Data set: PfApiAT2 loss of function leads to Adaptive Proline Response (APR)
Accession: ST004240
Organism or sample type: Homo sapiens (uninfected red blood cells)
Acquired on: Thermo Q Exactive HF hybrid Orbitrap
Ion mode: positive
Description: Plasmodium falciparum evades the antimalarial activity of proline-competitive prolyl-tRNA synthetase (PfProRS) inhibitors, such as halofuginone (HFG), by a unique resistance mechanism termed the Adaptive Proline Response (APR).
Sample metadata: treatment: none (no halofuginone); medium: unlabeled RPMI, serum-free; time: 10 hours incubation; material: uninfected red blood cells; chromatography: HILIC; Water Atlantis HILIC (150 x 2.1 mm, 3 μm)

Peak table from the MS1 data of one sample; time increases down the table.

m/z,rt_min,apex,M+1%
391.203,2.07,2.4e5,-
672.409,2.07,2.2e5,-
407.336,2.07,2.1e5,-
210.185,2.07,2.1e5,-
270.242,2.07,2.1e5,-
217.107,2.08,3.6e5,-
149.132,2.08,2.6e5,-
137.059,2.08,2.2e5,-
207.159,2.08,1.0e6,-
118.065,2.08,9.7e5,-
550.628,2.08,3.8e5,40
73.065,2.08,2.4e5,-
107.086,2.08,2.3e5,-
630.617,2.08,2.2e5,-
230.140,2.09,1.0e6,-
520.509,2.09,5.0e5,42
229.143,2.09,3.7e5,-
186.213,2.09,3.5e5,-
165.113,2.09,2.6e5,-
285.334,2.09,2.6e5,-
170.154,2.09,2.3e5,-
74.096,2.09,5.4e5,-
170.117,2.09,3.6e5,-
186.228,2.09,2.8e5,-
271.166,2.09,2.2e5,-
83.060,2.09,4.3e5,-
284.331,2.10,1.2e6,-
663.453,2.10,4.7e5,45
383.330,2.10,4.4e5,32
637.304,2.10,4.2e5,40
760.583,2.10,4.1e5,-
104.107,2.10,3.5e5,-
392.287,2.10,2.4e5,-
429.372,2.10,2.3e5,-
654.330,2.10,2.2e5,-
648.627,2.10,2.1e5,-
462.349,2.10,4.8e5,-
166.097,2.10,3.2e5,-
215.089,2.10,2.1e5,-
146.081,2.11,3.1e5,-
214.100,2.11,2.6e5,-
385.346,2.11,2.2e5,-
186.213,2.13,3.8e5,-
214.079,2.13,2.9e5,-
160.023,2.13,2.7e5,-
249.054,2.13,3.2e5,-
263.069,2.13,3.0e5,-
227.033,2.16,3.0e5,-
140.070,2.16,2.7e5,-
164.092,2.16,2.3e5,-
83.576,2.16,2.2e5,-
145.061,2.16,2.5e5,-
214.080,2.16,2.2e5,-
217.056,2.17,5.9e5,-
80.948,2.17,3.5e5,-
363.237,2.18,2.7e5,-
182.020,2.18,2.1e5,-
174.051,2.18,1.2e6,8
213.113,2.18,7.2e5,-
340.046,2.18,3.8e5,-
444.056,2.18,2.8e5,-
338.049,2.18,3.8e5,-
446.053,2.18,2.9e5,-
336.052,2.18,2.3e5,-
147.076,2.19,2.5e5,-
269.976,2.20,2.0e5,-
214.100,2.21,1.9e5,-
74.096,2.25,9.8e5,-
208.060,2.27,4.6e5,-
428.300,2.27,3.2e5,-
383.330,2.27,2.2e5,-
296.045,2.30,1.9e5,-
223.976,2.30,2.1e5,-
265.003,2.31,1.8e6,4
74.096,2.31,1.1e6,-
100.076,2.31,4.0e5,-
114.092,2.31,3.6e5,-
627.244,2.34,2.1e5,-
648.628,2.34,2.0e5,-
506.330,2.35,3.0e5,16
646.612,2.35,2.0e5,45
532.355,2.37,1.0e6,35
272.222,2.37,4.3e5,-
245.138,2.37,2.5e5,-
227.128,2.37,2.1e5,-
352.320,2.38,2.3e5,-
336.326,2.39,3.3e5,-
371.123,2.39,2.6e5,22
380.336,2.39,2.5e5,-
226.071,2.40,5.0e5,-
158.154,2.40,4.0e5,13
256.227,2.41,3.8e5,20
458.347,2.41,1.2e6,30
315.133,2.43,1.4e6,19
244.081,2.43,7.2e5,12
291.195,2.43,4.7e5,18
444.331,2.43,3.6e5,35
185.114,2.43,3.4e5,-
508.457,2.43,2.2e5,-
254.211,2.43,2.1e5,-
255.112,2.43,2.0e5,-
211.169,2.43,1.9e6,12
193.159,2.43,1.7e6,14
175.148,2.43,8.5e5,12
250.177,2.43,4.4e5,-
391.149,2.43,4.2e5,23
109.101,2.43,3.0e5,-
345.226,2.43,2.9e5,18
327.216,2.43,2.8e5,30
309.206,2.43,2.3e5,29
331.128,2.44,5.0e5,25
375.154,2.44,1.9e5,-
179.143,2.44,3.4e5,-
372.347,2.44,2.9e5,26
197.154,2.45,4.4e5,16
161.132,2.45,2.0e5,-
407.181,2.45,2.0e5,29
207.159,2.46,1.1e6,-
73.065,2.46,2.3e5,-
200.164,2.46,8.7e5,13
302.121,2.46,5.3e5,10
212.164,2.47,7.9e5,16
424.363,2.47,3.0e5,-
333.144,2.47,1.3e6,20
230.175,2.48,3.2e5,-
630.191,2.48,3.3e5,-
212.092,2.49,7.7e5,-
242.211,2.50,2.9e5,17
186.149,2.50,2.9e5,-
198.149,2.51,4.2e5,13
472.326,2.52,2.5e5,-
174.051,2.53,1.1e6,-
502.373,2.53,1.3e6,-
616.175,2.53,2.0e5,49
155.106,2.55,4.4e5,-
74.096,2.55,7.4e5,-
172.133,2.56,8.4e5,12
217.056,2.56,5.9e5,-
397.382,2.57,4.5e5,38
503.377,2.57,3.8e5,-
169.086,2.60,5.3e5,-
383.366,2.60,2.1e5,-
186.213,2.61,2.0e5,-
458.180,2.61,2.2e5,-
185.115,2.63,2.3e5,-
361.139,2.64,1.5e6,21
216.195,2.64,1.0e6,-
170.117,2.64,6.1e5,-
488.358,2.64,3.3e5,-
74.096,2.67,6.8e5,-
200.092,2.67,3.5e5,11
340.046,2.67,2.3e5,-
302.102,2.67,2.2e5,-
258.097,2.67,3.3e5,-
571.174,2.68,1.9e5,20
185.114,2.68,2.7e5,-
570.170,2.69,5.3e5,-
74.096,2.72,6.8e5,-
273.167,2.76,2.1e5,-
630.191,2.76,1.5e6,42
186.214,2.76,2.0e5,-
251.185,2.77,8.1e5,-
319.128,2.77,2.6e5,-
130.159,2.78,8.5e5,-
683.194,2.78,4.8e5,47
199.060,2.78,3.8e5,-
117.091,2.79,2.1e5,-
284.331,2.81,6.0e5,20
186.213,2.81,2.5e5,-
355.063,2.83,3.6e5,22
74.096,2.85,6.3e5,6
130.159,2.85,7.9e5,-
186.214,2.87,2.2e5,-
130.159,2.88,9.4e5,-
108.081,2.88,9.1e5,10
217.056,2.88,5.9e5,7
309.227,2.88,4.8e5,15
187.096,2.88,2.7e5,-
186.213,2.88,2.4e5,-
186.230,2.88,2.1e5,-
174.051,2.88,8.7e5,6
74.096,2.88,6.6e5,-
193.143,2.88,4.2e5,-
363.237,2.88,3.2e5,-
338.050,2.88,2.8e5,-
185.114,2.89,2.1e5,-
125.090,2.89,3.8e5,-
666.131,2.90,4.7e5,-
631.162,2.90,3.2e5,-
188.228,2.90,2.7e5,-
74.352,2.91,8.4e5,-
74.463,2.91,3.7e5,-
74.351,2.91,3.3e5,-
670.146,2.91,3.0e5,23
546.400,2.92,8.8e5,35
685.172,2.92,6.6e5,49
74.352,2.92,1.3e6,-
697.209,2.92,7.1e5,40
74.351,2.92,5.0e5,-
74.096,2.95,3.3e5,-
74.463,2.96,5.0e5,-
214.079,2.97,2.1e5,-
154.042,2.98,2.1e5,-
673.182,2.99,9.4e5,-
72.460,2.99,4.1e5,-
74.352,2.99,1.6e6,-
619.184,2.99,1.1e6,15
74.463,2.99,5.6e5,-
74.574,2.99,4.3e5,-
123.081,3.00,3.1e5,-
655.153,3.01,1.3e6,-
74.463,3.01,5.6e5,-
650.157,3.02,6.1e5,-
665.168,3.02,4.3e5,46
648.166,3.02,3.4e5,-
154.042,3.02,2.5e5,-
657.202,3.03,6.1e5,45
74.463,3.05,4.8e5,-
649.172,3.05,2.1e5,-
532.384,3.06,3.2e5,-
668.187,3.07,8.6e5,-
72.460,3.07,3.9e5,-
74.352,3.07,1.5e6,-
118.065,3.07,5.6e5,-
611.249,3.07,3.0e5,-
617.126,3.07,2.5e5,-
154.042,3.07,2.1e5,-
700.136,3.09,3.2e5,-
74.463,3.09,5.3e5,-
108.081,3.09,4.7e5,-
72.460,3.09,4.1e5,-
690.106,3.11,4.7e5,45
74.352,3.12,1.6e6,-
108.081,3.12,5.9e5,-
74.463,3.12,5.8e5,-
72.460,3.12,4.3e5,-
684.141,3.12,3.7e5,-
123.081,3.12,3.6e5,-
74.096,3.12,3.4e5,-
74.463,3.14,5.0e5,-
656.156,3.14,2.8e5,-
74.352,3.16,1.4e6,-
74.096,3.17,3.1e5,-
616.156,3.18,1.0e6,30
74.463,3.18,5.8e5,-
74.574,3.18,4.3e5,-
74.352,3.19,1.6e6,-
669.156,3.19,8.2e5,-
74.096,3.19,3.4e5,-
108.081,3.20,7.1e5,-
670.148,3.20,3.1e5,-
699.206,3.20,2.3e5,40
670.139,3.21,2.3e5,-
74.574,3.21,3.7e5,-
74.463,3.22,5.1e5,-
698.213,3.22,2.8e5,-
669.133,3.22,2.7e5,-
634.177,3.23,2.1e5,-
74.352,3.24,1.4e6,-
668.146,3.24,1.4e6,-
108.081,3.24,8.8e5,-
685.173,3.24,8.0e5,-
616.217,3.24,3.3e5,-
669.238,3.24,2.4e5,34
703.139,3.24,2.8e5,-
72.460,3.25,3.2e5,-
674.133,3.26,8.7e5,45
74.096,3.27,4.1e5,-
223.988,3.27,2.0e5,-
74.463,3.27,3.9e5,-
676.131,3.27,3.0e5,44
667.139,3.28,1.2e6,-
130.159,3.28,7.8e5,-
666.131,3.28,5.6e5,-
74.352,3.29,9.4e5,-
650.133,3.29,2.8e5,-
74.574,3.30,2.2e5,-
669.135,3.31,2.7e5,-
108.081,3.33,1.1e6,-
74.096,3.33,5.4e5,-
186.213,3.33,2.6e5,-
631.161,3.34,4.5e5,-
74.352,3.35,6.3e5,-
74.096,3.35,5.1e5,-
220.118,3.36,2.9e5,16
130.159,3.38,9.1e5,-
108.081,3.40,1.5e6,-
74.096,3.40,5.8e5,-
347.123,3.41,1.3e6,19
123.081,3.41,3.5e5,-
152.070,3.42,6.0e5,-
74.096,3.43,5.6e5,-
212.164,3.44,2.6e5,-
123.081,3.45,4.4e5,-
170.081,3.46,6.6e5,11
118.065,3.46,5.8e5,-
188.066,3.46,2.6e5,-
74.096,3.47,6.2e5,-
186.215,3.48,3.3e5,-
108.081,3.49,1.5e6,-
186.228,3.50,3.2e5,-
146.081,3.50,2.3e5,-
108.081,3.50,1.6e6,-
186.213,3.50,3.7e5,-
130.159,3.51,1.2e6,-
115.076,3.51,2.0e5,-
158.154,3.52,2.0e5,-
186.213,3.53,4.1e5,-
108.081,3.53,1.7e6,-
74.096,3.53,5.5e5,-
669.150,3.54,2.4e5,-
686.176,3.54,3.6e5,-
363.237,3.55,3.1e5,-
634.176,3.55,2.1e5,-
590.426,3.56,7.6e5,-
687.171,3.56,3.2e5,-
231.072,3.57,1.9e5,-
685.173,3.59,8.8e5,-
115.095,3.59,2.1e5,-
458.180,3.61,2.2e5,-
108.081,3.61,1.8e6,-
633.173,3.61,8.8e5,-
591.429,3.61,2.6e5,-
187.218,3.61,2.1e5,-
74.096,3.64,5.9e5,-
186.213,3.64,5.7e5,9
576.410,3.64,3.8e5,35
187.218,3.64,2.0e5,-
118.065,3.64,7.0e5,-
186.231,3.64,5.0e5,-
123.081,3.64,4.1e5,-
130.159,3.66,1.8e6,-
186.230,3.66,4.1e5,-
81.053,3.67,6.4e5,-
186.230,3.69,4.3e5,-
209.138,3.69,2.7e5,-
187.218,3.69,2.3e5,-
265.003,3.70,8.4e5,-
108.081,3.70,2.0e6,-
186.230,3.71,4.6e5,-
187.218,3.74,2.8e5,-
731.179,3.77,1.8e6,-
733.177,3.78,7.0e5,39
714.152,3.78,4.3e5,-
186.230,3.80,5.3e5,-
732.182,3.80,8.2e5,-
680.181,3.81,4.0e5,19
676.180,3.81,2.3e5,-
123.056,3.82,1.6e6,-
170.081,3.82,1.3e6,-
100.076,3.82,9.5e5,-
186.213,3.82,7.1e5,-
74.096,3.82,5.3e5,-
187.218,3.82,3.2e5,-
338.341,3.82,2.9e5,-
100.076,3.84,7.4e5,-
187.218,3.85,3.4e5,-
123.056,3.85,1.5e6,8
123.056,3.87,1.5e6,-
186.230,3.88,5.7e5,-
347.123,3.88,5.3e5,-
74.096,3.88,5.3e5,-
338.341,3.88,2.8e5,25
186.214,3.88,8.5e5,-
186.215,3.88,7.1e5,-
80.049,3.89,1.9e6,-
186.230,3.90,7.0e5,-
214.100,3.90,1.9e5,-
74.096,3.91,5.9e5,-
89.060,3.91,3.7e5,-
187.218,3.92,3.2e5,-
214.080,3.93,2.3e5,-
187.218,3.95,3.6e5,-
634.451,3.97,7.5e5,42
187.218,3.97,4.0e5,-
125.090,3.97,3.7e5,-
168.123,3.97,2.8e5,-
348.107,3.97,2.6e5,-
83.576,3.97,2.4e5,-
342.043,3.97,2.1e5,-
89.060,3.97,4.0e5,-
173.078,3.97,3.7e5,-
80.948,3.97,3.2e5,-
662.202,3.99,4.3e5,-
186.213,4.00,9.5e5,-
186.215,4.00,8.3e5,-
620.435,4.01,3.8e5,-
73.798,4.01,2.3e5,-
700.172,4.01,7.6e5,33
699.164,4.02,4.3e5,-
671.155,4.05,2.4e5,-
655.134,4.06,3.0e5,-
619.158,4.06,4.8e5,22
654.130,4.07,6.5e5,-
618.155,4.08,1.2e6,-
206.138,4.08,5.3e5,-
656.129,4.08,2.2e5,44
121.040,4.09,7.7e5,-
83.576,4.09,2.4e5,-
187.218,4.10,4.6e5,-
